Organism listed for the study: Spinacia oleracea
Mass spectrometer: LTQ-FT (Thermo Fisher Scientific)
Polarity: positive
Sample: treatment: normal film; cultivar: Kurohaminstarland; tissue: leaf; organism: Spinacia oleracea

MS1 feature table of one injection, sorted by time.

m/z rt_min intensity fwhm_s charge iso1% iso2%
229.093 6.75 2.0e4 6 - - -
1097.690 6.75 1.2e4 9 - - -
157.097 6.75 1.0e4 9 - - -
707.223 6.75 9.0e3 26 - - -
620.240 6.78 2.6e4 7 - - -
235.181 6.81 2.0e4 18 - - -
361.134 6.81 7.7e3 15 - - -
552.814 6.84 1.7e4 28 - - -
811.273 6.84 1.7e4 9 - - -
614.234 6.84 1.6e4 28 - - -
289.092 6.84 1.4e4 11 - - -
460.679 6.84 1.0e4 21 - - -
363.069 6.84 9.4e3 7 - - -
1198.416 6.87 3.1e4 11 2 107 -
1369.977 6.87 1.7e4 13 2 215 -
162.556 6.87 1.4e4 13 - - -
1288.449 6.87 9.0e3 13 2 103 -
523.188 6.90 3.2e4 19 1 22 -
691.017 6.90 2.5e4 15 - - -
789.732 6.90 2.0e4 17 - - -
1381.993 6.90 1.7e4 17 - - -
1117.390 6.90 1.4e4 11 1 77 -
1108.385 6.90 1.3e4 17 2 102 -
204.087 6.90 1.1e4 13 - - -
204.086 6.90 1.0e4 17 - - -
1451.003 6.90 9.3e3 8 - - -
685.221 6.90 9.3e3 17 1 35 -
342.140 6.90 8.1e3 7 - - -
705.186 6.94 1.9e4 19 1 38 -
1279.443 6.94 1.1e4 15 2 86 -
867.239 6.94 9.1e3 11 - - -
1189.912 6.94 8.9e3 11 - - -
1408.436 6.97 1.4e4 13 1 39 -
1047.303 6.97 1.4e4 9 - - -
1009.346 6.97 1.2e4 17 - - -
1027.857 6.97 8.1e3 19 - - -
1351.462 6.97 7.7e3 15 - - -
552.819 7.00 1.9e4 15 - - -
1227.368 7.00 1.8e4 10 1 58 -
394.870 7.00 1.6e4 11 - - -
502.560 7.00 1.5e4 17 - - -
1386.503 7.00 1.4e4 13 1 57 -
1206.438 7.00 1.1e4 15 1 51 -
1044.385 7.03 2.4e4 17 1 46 -
1066.318 7.03 2.2e4 11 - - -
783.218 7.03 9.1e3 11 - - -
691.054 7.06 1.7e4 16 - - -
614.270 7.06 1.6e4 37 - - -
738.152 7.06 1.1e4 13 - - -
981.476 7.06 1.0e4 15 2 94 -
691.070 7.06 8.1e3 20 - - -
1139.655 7.09 1.5e4 14 - - -
692.234 7.09 7.9e3 13 - - -
263.017 7.12 2.6e4 14 - - -
493.118 7.12 1.5e4 16 1 34 106
225.061 7.12 7.9e3 13 - - -
791.294 7.15 2.7e4 7 - - -
885.249 7.15 2.6e4 18 1 36 -
864.320 7.15 1.7e4 18 - - -
1026.373 7.15 1.4e4 11 1 54 -
921.397 7.15 9.1e3 14 - - -
460.707 7.15 8.5e3 16 - - -
829.284 7.18 1.5e4 7 - - -
1140.660 7.18 1.2e4 18 - - -
394.889 7.18 1.1e4 40 - - -
487.167 7.18 7.6e3 11 - - -
325.043 7.24 2.6e4 5 - - -
789.752 7.24 2.6e4 12 - - -
299.134 7.24 2.3e4 7 - - -
1105.636 7.24 2.0e4 18 - - -
502.575 7.24 1.8e4 7 - - -
1382.029 7.24 1.8e4 22 - - -
425.260 7.24 1.6e4 20 - - -
460.694 7.24 1.5e4 9 - - -
428.037 7.24 1.2e4 15 - - -
345.521 7.24 1.1e4 7 - - -
193.070 7.24 8.5e3 9 - - -
667.161 7.24 8.4e3 7 - - -
683.144 7.27 1.8e4 5 - - -
368.551 7.27 9.0e3 34 - - -
691.018 7.30 2.2e4 9 - - -
552.820 7.30 1.8e4 29 - - -
502.565 7.30 1.4e4 29 - - -
394.875 7.30 1.3e4 24 - - -
1382.001 7.30 1.3e4 30 - - -
460.685 7.30 1.2e4 39 - - -
789.723 7.33 1.0e4 17 - - -
1103.705 7.36 1.1e4 50 - - -
614.231 7.36 9.9e3 11 - - -
691.001 7.36 9.0e3 11 - - -
552.804 7.36 8.5e3 24 - - -
691.022 7.39 1.9e4 19 - - -
394.871 7.39 1.0e4 18 - - -
425.245 7.39 8.1e3 20 - - -
502.556 7.39 7.6e3 20 - - -
691.037 7.43 2.6e4 9 - - -
789.753 7.43 2.1e4 13 - - -
342.140 7.43 1.4e4 13 - - -
1218.777 7.43 1.2e4 11 1 75 -
159.112 7.43 1.1e4 11 - - -
366.285 7.43 1.0e4 13 - - -
159.113 7.43 7.8e3 13 - - -
350.117 7.49 1.2e4 16 - - -
478.142 7.57 2.4e4 19 - - -
263.016 7.57 8.8e3 16 - - -
249.206 7.60 8.8e3 37 - - -
308.081 7.60 8.5e3 27 - - -
350.117 7.66 1.3e4 25 1 27 -
1140.659 7.66 1.3e4 152 - - -
611.288 7.66 1.2e4 64 - - -
307.585 7.69 2.0e4 37 - - -
394.856 7.69 9.5e3 12 - - -
614.232 7.71 1.2e4 12 - - -
502.576 7.74 8.4e3 49 - - -
263.017 7.74 7.7e3 18 - - -
1139.656 7.77 1.7e4 148 - - -
650.208 7.77 1.5e4 25 1 26 -
309.095 7.77 1.0e4 11 - - -
552.843 7.82 9.1e3 27 - - -
1105.623 7.85 8.8e3 13 - - -
921.367 7.91 8.5e3 20 - - -
1105.639 7.93 8.5e3 25 - - -
309.095 8.10 9.4e3 19 - - -
552.850 8.13 7.7e3 8 - - -
789.763 8.16 9.8e3 30 - - -
249.206 8.19 8.4e3 30 - - -
614.266 8.33 1.1e4 29 - - -
552.840 8.33 9.4e3 17 - - -
406.146 8.38 9.1e3 8 - - -
541.282 8.41 8.7e3 12 - - -
540.613 8.44 2.0e4 64 3 83 -
350.117 8.44 1.5e4 42 1 22 -
308.083 8.44 1.5e4 10 - - -
394.879 8.44 8.6e3 30 - - -
478.142 8.44 7.8e3 44 - - -
691.027 8.47 1.4e4 15 - - -
614.247 8.47 1.4e4 17 - - -
332.134 8.47 1.1e4 10 - - -
789.738 8.47 1.1e4 15 - - -
425.252 8.47 7.7e3 15 - - -
552.821 8.50 1.2e4 10 - - -
460.687 8.50 8.5e3 15 - - -
921.354 8.50 8.3e3 20 - - -
502.567 8.50 8.2e3 15 - - -
614.242 8.52 1.4e4 27 - - -
691.018 8.52 1.3e4 10 - - -
395.100 8.52 8.4e3 15 - - -
425.250 8.52 7.7e3 29 - - -
691.038 8.58 1.3e4 17 - - -
552.836 8.58 1.1e4 12 - - -
921.373 8.58 7.7e3 19 - - -
1382.042 8.61 8.4e3 29 - - -
1105.649 8.61 8.2e3 29 - - -
394.888 8.61 7.8e3 12 - - -
811.920 8.64 1.9e4 161 - - -
614.257 8.64 1.2e4 34 - - -
691.058 8.72 7.6e3 15 - - -
691.045 8.75 1.4e4 49 - - -
552.841 8.75 1.2e4 13 - - -
394.889 8.75 8.7e3 22 - - -
921.383 8.75 8.3e3 26 - - -
691.003 8.78 1.2e4 10 - - -
308.081 8.80 2.1e4 34 2 33 -
614.265 8.80 1.4e4 24 - - -
812.419 8.80 7.9e3 71 - - -
395.100 8.86 1.5e4 29 2 37 -
153.542 8.86 8.7e3 37 - - -
460.702 8.89 7.7e3 20 - - -
789.759 8.92 1.1e4 45 - - -
691.036 8.94 1.1e4 43 - - -
614.258 8.94 1.1e4 38 - - -
552.835 8.94 9.4e3 34 - - -
425.263 8.94 9.3e3 36 - - -
307.585 9.03 1.3e4 9 - - -
691.024 9.03 1.1e4 15 - - -
614.247 9.03 1.1e4 15 - - -
789.738 9.03 8.6e3 15 - - -
552.824 9.03 8.5e3 15 - - -
540.948 9.06 1.3e4 23 - - -
350.117 9.13 1.2e4 24 - - -
614.266 9.16 9.9e3 20 - - -
552.840 9.16 8.1e3 16 - - -
789.767 9.20 9.7e3 38 - - -
810.387 9.23 8.6e3 159 - - -
350.117 9.27 1.3e4 53 - - -
614.229 9.43 1.0e4 12 - - -
691.007 9.43 9.9e3 12 - - -
552.809 9.43 8.3e3 12 - - -
552.846 9.50 9.6e3 30 - - -
614.244 9.59 8.3e3 14 - - -
1118.725 9.63 1.1e4 73 - - -
236.184 9.73 9.4e3 153 - - -
614.242 9.79 9.1e3 10 - - -
552.817 9.79 7.9e3 6 - - -
230.989 9.96 8.7e3 13 - - -
230.990 10.02 1.7e4 11 - - -
402.088 10.05 9.8e3 7 - - -
691.042 10.08 2.0e4 26 - - -
614.261 10.08 1.8e4 32 - - -
789.762 10.08 1.6e4 14 - - -
